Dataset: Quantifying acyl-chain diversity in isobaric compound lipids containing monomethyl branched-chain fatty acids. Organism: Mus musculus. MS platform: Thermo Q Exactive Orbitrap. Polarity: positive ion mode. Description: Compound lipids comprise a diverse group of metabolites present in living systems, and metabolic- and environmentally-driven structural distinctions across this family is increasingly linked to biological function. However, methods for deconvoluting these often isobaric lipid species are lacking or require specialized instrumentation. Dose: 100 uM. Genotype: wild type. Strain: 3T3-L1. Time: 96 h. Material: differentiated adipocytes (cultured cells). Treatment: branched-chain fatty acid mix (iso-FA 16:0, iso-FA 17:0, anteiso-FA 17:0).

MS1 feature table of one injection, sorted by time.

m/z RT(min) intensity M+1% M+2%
722.5045 26.10 5.3e5 - -
942.8435 26.10 4.7e5 - -
928.8304 26.12 3.1e6 71 -
958.8783 26.12 2.5e6 66 -
1665.4871 26.12 7.1e5 - -
923.7452 26.12 5.3e5 - -
845.6991 26.13 1.2e6 53 -
437.3445 26.13 5.2e5 - -
206.1911 26.13 5.0e5 - -
546.3992 26.13 3.6e5 - -
206.4419 26.13 3.3e5 - -
910.8687 26.15 2.1e6 23 -
917.8306 26.15 1.7e6 - -
825.8380 26.15 1.1e6 - -
1636.4604 26.15 1.1e6 - -
897.8090 26.15 8.8e5 - -
1638.4654 26.15 7.4e5 - -
567.5247 26.15 5.0e5 - -
280.1619 26.16 9.7e5 - -
1632.5085 26.16 7.6e5 - -
1736.5687 26.16 5.9e5 - -
524.5114 26.16 4.7e5 - -
219.4495 26.16 4.5e5 - -
870.7921 26.17 2.0e6 61 22
909.8101 26.17 1.6e6 - -
219.1988 26.17 7.0e5 - -
678.4784 26.17 3.7e5 - -
897.7301 26.19 2.4e6 62 -
1740.5188 26.19 1.6e6 135 86
908.8071 26.19 1.5e6 - -
846.7912 26.19 9.7e5 85 -
1714.5083 26.20 2.6e6 123 74
850.6290 26.20 7.4e5 - -
1709.5516 26.22 1.6e6 106 80
846.7546 26.23 1.8e6 - -
833.7582 26.23 1.5e6 - -
212.9457 26.23 7.0e5 - -
576.5059 26.23 6.2e5 - -
851.6786 26.25 1.5e6 - -
605.5471 26.25 1.4e6 34 -
1702.5079 26.25 1.3e6 144 72
212.6949 26.25 1.3e6 - -
265.2520 26.25 6.0e5 - -
882.7918 26.26 3.6e6 64 -
1683.5378 26.26 3.4e6 131 77
1698.5511 26.26 9.5e5 - -
550.5268 26.27 8.5e5 - -
313.2730 26.27 8.3e5 - -
547.5083 26.27 7.1e5 - -
1662.4755 26.30 3.1e6 105 76
1657.5219 26.30 2.4e6 115 78
580.5365 26.30 1.4e6 - -
551.4667 26.30 7.9e5 - -
803.7479 26.30 6.3e5 - -
1631.5063 26.32 2.8e6 128 73
846.7526 26.32 2.8e6 45 -
818.7230 26.32 2.8e6 47 -
794.7221 26.32 2.7e6 - -
915.8197 26.32 2.6e6 - -
792.7070 26.32 2.1e6 40 -
806.7224 26.32 2.1e6 60 -
797.7408 26.32 1.0e6 - -
549.5233 26.33 2.5e6 - -
845.6990 26.33 2.4e6 - -
575.5030 26.33 1.5e6 - -
911.8729 26.33 1.2e6 - -
1651.4779 26.33 1.1e6 - -
206.1911 26.33 1.1e6 - -
941.8357 26.33 6.3e5 - -
206.4420 26.33 6.2e5 - -
1699.5600 26.33 5.0e5 - -
1636.4610 26.34 3.3e6 110 77
832.7740 26.34 2.8e6 48 -
838.8680 26.34 1.1e6 - -
1645.5178 26.34 9.1e5 114 -
955.8506 26.34 4.9e5 - -
778.7361 26.34 4.9e5 - -
521.4925 26.36 2.7e6 40 -
822.7903 26.36 3.6e5 - -
885.8080 26.37 1.5e6 35 -
846.7021 26.37 1.4e6 - -
1650.4768 26.37 1.2e6 - -
523.5083 26.39 3.6e6 44 11
974.9102 26.39 2.5e6 67 -
1676.4924 26.39 2.4e6 90 83
1702.5067 26.39 1.6e6 - -
911.7442 26.39 1.1e6 - -
777.7319 26.39 9.2e5 - -
1697.5482 26.39 7.5e5 - -
1671.5362 26.40 1.3e6 118 85
858.7904 26.40 6.1e5 - -
240.2681 26.40 5.9e5 - -
923.8278 26.40 3.3e5 - -
768.7436 26.42 1.7e6 52 -
495.4766 26.42 9.5e5 - -
510.4957 26.42 4.8e5 - -
1743.5413 26.43 9.7e5 - -
216.1989 26.43 7.3e5 - -
1072.9455 26.43 3.4e5 - -
885.7297 26.44 3.0e6 69 24
